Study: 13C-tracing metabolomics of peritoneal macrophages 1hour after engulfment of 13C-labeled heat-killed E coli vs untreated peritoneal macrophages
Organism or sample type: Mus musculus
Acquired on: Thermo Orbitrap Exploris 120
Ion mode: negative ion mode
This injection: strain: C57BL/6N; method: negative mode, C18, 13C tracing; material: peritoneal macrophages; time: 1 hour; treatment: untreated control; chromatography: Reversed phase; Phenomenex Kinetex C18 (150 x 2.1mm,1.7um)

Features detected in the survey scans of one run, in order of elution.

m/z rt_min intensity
299.970 0.60 8.8e4
626.061 0.60 8.4e4
337.017 0.60 8.2e4
429.956 0.60 8.1e4
619.010 0.60 6.8e4
259.073 0.60 6.7e4
234.976 0.61 6.7e5
83.025 0.61 4.6e5
217.048 0.61 2.9e5
417.155 0.61 2.5e5
118.051 0.61 2.1e5
466.124 0.61 2.0e5
304.071 0.61 1.3e5
174.088 0.61 1.0e5
109.041 0.61 9.4e4
177.968 0.61 8.4e4
281.997 0.61 7.8e4
181.072 0.61 5.6e5
88.040 0.61 5.1e5
217.030 0.61 3.6e5
278.981 0.61 3.1e5
161.046 0.61 3.0e5
119.035 0.61 2.1e5
277.033 0.61 1.7e5
220.119 0.61 9.4e4
194.049 0.61 9.4e4
174.992 0.62 1.2e5
216.854 0.62 1.0e5
143.916 0.62 9.9e4
114.056 0.62 5.0e5
154.062 0.62 1.8e5
159.939 0.62 1.3e5
193.963 0.62 8.5e4
173.046 0.63 5.9e5
116.072 0.63 5.8e5
111.009 0.63 3.2e5
87.045 0.63 2.2e5
95.025 0.63 1.2e5
227.129 0.63 8.3e5
401.182 0.63 8.0e5
